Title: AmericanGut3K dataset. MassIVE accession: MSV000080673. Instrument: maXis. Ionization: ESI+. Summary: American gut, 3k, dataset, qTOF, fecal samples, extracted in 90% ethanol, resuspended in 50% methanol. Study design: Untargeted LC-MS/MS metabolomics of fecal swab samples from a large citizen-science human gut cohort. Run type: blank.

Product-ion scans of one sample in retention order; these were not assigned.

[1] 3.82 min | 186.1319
strong (>30%): 163.116 181.122
medium (5-30%): 75.027 77.005 107.051 121.104 135.003 143.998 144.061 145.103 164.113 170.083 181.951 182.124
weak (<5%): 127.093 135.942

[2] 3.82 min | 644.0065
strong (>30%): 130.999 151.976 182.966 233.131 245.933 267.939 288.930 290.023 309.960 314.256 337.965 341.078 353.955 419.082 427.148 448.871 455.053 547.908 578.284 582.005 592.662 602.014 605.974 619.064 623.027 623.978 640.992 641.389

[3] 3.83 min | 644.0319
strong (>30%): 155.006 163.036 226.871 250.023 286.920 290.005 306.797 353.156 410.390 456.000 546.590 556.866 602.019 605.248 619.829 641.009 641.100 641.501
medium (5-30%): 169.008 232.929 295.864 327.114 395.946 410.987 490.997 497.277 517.996 604.051

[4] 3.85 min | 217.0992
strong (>30%): 86.099 97.105 99.078 113.095 139.054 151.944 155.076 158.072 162.069 166.946 212.972
medium (5-30%): 162.958 175.004

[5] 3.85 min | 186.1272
strong (>30%): 145.106 163.117
medium (5-30%): 75.019 85.062 89.043 115.962 118.968 125.065 127.095 139.078 162.805 164.120 177.981 181.119 183.122 186.126
weak (<5%): 116.972

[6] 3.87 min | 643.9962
strong (>30%): 116.053 213.039 245.929 602.025 641.005
medium (5-30%): 145.103 198.009 239.002 272.038 292.824 307.969 346.770 375.843 393.974 435.753 437.117 477.710 487.912 497.916 522.904 539.931 583.102 586.407 604.033 627.037 641.492 641.588 642.015

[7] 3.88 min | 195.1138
strong (>30%): 195.117
medium (5-30%): 89.056 115.953 125.035 133.083 142.986 152.932 153.931 154.967 161.082 176.988 178.121 179.023 179.093 185.018 192.075
weak (<5%): 135.055 157.972 192.995

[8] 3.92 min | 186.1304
strong (>30%): 163.114
medium (5-30%): 75.028 77.004 84.959 95.015 97.936 119.974 127.092 134.957 154.128 163.936 167.140 171.004 174.089 181.126 181.953 182.129 186.131

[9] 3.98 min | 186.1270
strong (>30%): 163.115 181.124
medium (5-30%): 75.026 102.092 127.093 145.102 159.922 159.968 164.115 181.954
weak (<5%): 103.059 164.002 182.124

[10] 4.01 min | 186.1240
strong (>30%): 163.115 181.124
medium (5-30%): 79.023 83.049 125.099 127.090 128.064 145.107 164.116
weak (<5%): 123.115 161.945 181.949 182.126

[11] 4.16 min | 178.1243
strong (>30%): 178.123
medium (5-30%): 105.046 117.074 119.048 153.992 155.990 167.025 176.119
weak (<5%): 91.045 154.030 161.058

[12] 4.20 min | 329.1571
strong (>30%): 329.155
medium (5-30%): 169.018 185.044 191.181 283.144 289.152 291.197 298.823 303.992 307.880 309.139 311.182 316.899 327.216
weak (<5%): 103.036 209.110 282.238

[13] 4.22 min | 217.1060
strong (>30%): 217.103
medium (5-30%): 97.992 107.078 151.939 156.973 181.158 190.958 195.025 198.911

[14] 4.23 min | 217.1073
strong (>30%): 176.099 191.022 215.087

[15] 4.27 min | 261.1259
strong (>30%): 261.129
medium (5-30%): 125.030 167.028 186.141 238.007 256.941 257.024

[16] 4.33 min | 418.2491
strong (>30%): 371.245 418.250
medium (5-30%): 127.149 132.957 173.077 187.962 230.933 232.918 235.133 276.902 280.245 286.136 300.018 312.878 318.914 335.164 338.659 338.708 364.985 372.241 378.262 397.970 400.249

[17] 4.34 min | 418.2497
strong (>30%): 371.237 418.251
medium (5-30%): 131.974 167.061 178.965 191.044 198.120 207.113 226.860 232.991 247.083 271.162 313.194 329.834 335.860 338.187 372.240 397.004 399.106 412.284

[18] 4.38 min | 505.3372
strong (>30%): 505.332
medium (5-30%): 132.925 135.115 155.981 183.111 233.055 252.999 265.171 383.220 403.351 410.843 414.885 435.489 440.922 446.001 477.698 480.579 482.048 484.927 502.280
weak (<5%): 284.924 292.850 333.101 380.156 412.209 481.014 482.952

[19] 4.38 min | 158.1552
strong (>30%): 102.091 158.152
medium (5-30%): 88.969 115.979 131.969 135.971 140.071 144.982

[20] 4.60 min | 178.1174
strong (>30%): 119.049 164.989
medium (5-30%): 81.947 91.053 128.955 146.960 173.020

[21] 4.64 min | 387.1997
strong (>30%): 387.198
medium (5-30%): 341.190 385.294
weak (<5%): 132.927 133.966 225.060 235.073 244.929 247.931 266.987 267.076 268.975 269.891 283.153 287.207 290.982 341.231 347.899 356.997 367.003 368.740 379.003 384.284 385.239

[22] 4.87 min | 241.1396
strong (>30%): 223.120 241.138
medium (5-30%): 172.994 178.976 191.967 216.966 236.058

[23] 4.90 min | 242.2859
strong (>30%): 242.286
medium (5-30%): 85.103 129.053 139.111 190.956 219.119 219.943
weak (<5%): 103.036 172.948 218.122

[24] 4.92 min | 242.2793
strong (>30%): 120.024 157.001 163.027 172.119 178.963 223.139

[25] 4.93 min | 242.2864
strong (>30%): 85.098 96.081 101.950 114.956 139.107 154.078 180.983 198.088 201.187 223.178 228.948

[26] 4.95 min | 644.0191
strong (>30%): 644.014
medium (5-30%): 209.051 212.165 221.943 292.018 309.239 329.084 332.215 354.995 357.249 444.218 466.954 509.942 541.983 554.930 602.010 617.966 626.963 641.005 642.500
weak (<5%): 188.958 390.745 566.999 604.039

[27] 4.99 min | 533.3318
strong (>30%): 533.331
medium (5-30%): 82.946 162.104 175.132 176.136 265.056 291.015 297.087 351.019 375.866 378.978 388.811 404.074 467.797 488.954

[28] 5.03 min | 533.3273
strong (>30%): 533.328
medium (5-30%): 387.229 487.325
weak (<5%): 101.072 103.003 186.067 238.214 278.027 294.102 299.109 299.263 335.196 354.066 358.828 371.980 399.234 418.262 429.265 444.992 468.022 531.291

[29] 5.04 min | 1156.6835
strong (>30%): 425.240 488.274 538.322 556.340 601.354 669.411 858.483 945.525 1156.686
medium (5-30%): 145.066 184.167 212.161 214.079 232.094 299.172 299.197 317.180 338.203 345.178 356.226 380.229 405.235 443.250 444.251 611.322 714.438 946.513 946.550

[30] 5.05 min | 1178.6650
strong (>30%): 1178.662
medium (5-30%): 132.097 164.927 240.081 282.189 346.172 388.821 394.889 427.214 432.458 462.269 507.161 551.316 597.823 598.328 608.350 731.080 835.793 839.406 905.770 945.939 1008.850 1020.479 1134.867 1157.687 1158.663 1175.022 1175.207

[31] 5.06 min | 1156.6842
strong (>30%): 945.527 1156.682
medium (5-30%): 212.160 214.082 231.169 299.171 338.208 356.218 371.192 425.235 426.255 428.210 443.248 444.255 489.269 538.318 539.324 541.300 556.332 557.341 601.350 669.421 670.421 714.427 752.445 858.498 946.535 1138.669

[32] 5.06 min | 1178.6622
strong (>30%): 1178.672
medium (5-30%): 295.085 361.151 375.930 429.146 470.998 483.925 488.283 525.488 538.303 595.352 598.325 600.819 623.322 705.989 736.865 807.046 919.468 920.549 967.499 1022.970 1023.939 1080.875 1139.750 1150.673 1158.677 1163.051 1170.724

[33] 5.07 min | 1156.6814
strong (>30%): 212.165 1156.676
medium (5-30%): 184.167 214.084 318.198 327.171 328.226 338.208 367.149 443.237 452.248 466.281 470.256 538.328 539.326 541.296 551.699 556.338 601.351 602.360 651.449 669.413 752.456 858.474 858.510 945.512 946.517 1138.668

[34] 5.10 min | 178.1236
strong (>30%): 178.124
medium (5-30%): 118.918 119.049
weak (<5%): 91.053 142.968

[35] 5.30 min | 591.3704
strong (>30%): 591.367
medium (5-30%): 231.068 293.151 301.156 466.973 509.545 535.225 545.367 546.365 548.974 573.303 586.028 588.434 589.393
weak (<5%): 363.009 585.729

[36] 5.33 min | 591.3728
strong (>30%): 591.371
medium (5-30%): 496.920 545.376
weak (<5%): 117.090 162.043 179.137 203.899 293.897 297.168 307.000 351.856 367.257 403.133 433.084 490.991 504.202 545.015 546.356 548.052 556.015 569.369 571.387 589.706

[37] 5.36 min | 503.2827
strong (>30%): 503.283
medium (5-30%): 80.057 98.105 173.149 196.012 325.080 335.341 374.191 430.890 446.310 455.231 457.284 458.158 459.014 501.337
weak (<5%): 224.134 357.199 381.061 386.996 399.222 411.263 417.220 426.926 443.107 457.495 458.186 458.444 485.027

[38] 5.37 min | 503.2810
strong (>30%): 503.284
medium (5-30%): 246.142 279.014 405.163 414.338 433.186 437.489 457.277 478.756 500.340
weak (<5%): 149.017 214.937 216.919 389.181 411.279 416.807 426.994 428.976 456.459 458.274 460.106 462.306 476.001 483.280 491.557 501.343 501.454

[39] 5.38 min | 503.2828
strong (>30%): 503.283
medium (5-30%): 198.116 215.072 253.119 257.086 307.269 310.181 347.214 403.878 416.906 457.277 489.057
weak (<5%): 431.980 454.838 486.227

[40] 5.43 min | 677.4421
strong (>30%): 677.442
medium (5-30%): 269.107 317.102 343.694 371.231 396.996 439.019 455.061 472.924 503.320 540.005 567.332 602.014 609.941 616.013 628.975 633.213 652.973 657.542 659.980 674.498 675.207 675.416 675.523

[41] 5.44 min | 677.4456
strong (>30%): 677.442
medium (5-30%): 114.133 117.091 226.910 234.178 243.102 312.056 325.975 326.123 390.989 528.991 572.364 619.757 631.406 635.041 637.973 656.033 675.323 675.383
weak (<5%): 330.017 485.848 521.010 645.072 661.080 674.466

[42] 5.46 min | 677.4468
strong (>30%): 677.442
medium (5-30%): 115.078 117.089 207.963 230.025 233.169 299.220 308.983 343.997 375.961 379.132 462.874 657.492 675.545
weak (<5%): 201.072 254.133 281.749 402.667 414.902 529.206 529.827 641.905 663.425 674.517

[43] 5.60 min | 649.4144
strong (>30%): 649.412
medium (5-30%): 252.922 254.149 291.872 340.169 341.066 353.164 555.026 562.876 603.403 603.652 646.450
weak (<5%): 97.065 172.950 255.024 258.895 308.876 345.206 420.043 437.026 442.971 443.127 447.006 449.073 490.997 568.910 572.309 608.187

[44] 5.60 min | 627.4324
strong (>30%): 624.037
medium (5-30%): 87.045 117.090 175.132 245.941 290.930 329.965 353.951 415.977 542.013 560.023 625.037 625.249
weak (<5%): 123.006 164.966 243.941 248.287 268.995 269.939 333.946 374.970 479.997 604.017

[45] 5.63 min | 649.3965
strong (>30%): 315.187 366.037 395.224 570.201 603.413 604.409 642.226
medium (5-30%): 248.082 363.038 470.967 603.374 610.868 645.360 646.910 647.304 647.472

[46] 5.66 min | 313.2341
strong (>30%): 313.237
medium (5-30%): 81.067 93.074 134.108 137.063 183.134 187.115 202.998 219.874 222.117 253.190 267.175 277.218 297.240 311.228 311.259
weak (<5%): 99.082 268.266 281.899

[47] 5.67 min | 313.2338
strong (>30%): 313.231
medium (5-30%): 81.071 147.081 161.128 227.141 230.915 234.050 267.227 279.243

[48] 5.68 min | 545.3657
strong (>30%): 545.369
medium (5-30%): 137.059 174.084 193.074 207.930 269.203 285.948 301.047 311.173 338.914 411.275 437.040 488.342
weak (<5%): 503.297

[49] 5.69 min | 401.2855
strong (>30%): 401.288
medium (5-30%): 125.003 133.970 137.070 151.961 204.977 267.939 274.929 285.962 319.263 331.952 346.987 365.216 367.761 368.010 377.001 399.235
weak (<5%): 399.306

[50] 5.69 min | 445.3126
strong (>30%): 445.316
medium (5-30%): 86.097 98.979 187.206 268.926 279.230 310.755 321.031 387.222 443.278

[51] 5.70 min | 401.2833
strong (>30%): 401.287
medium (5-30%): 133.969 151.979 254.922 357.005 368.001 377.681 385.964
weak (<5%): 137.128 172.109 209.190 217.163 269.074 273.946 310.931 332.230 332.949 340.007 347.003 354.851 354.998 363.005 366.995 378.002 379.137 399.309
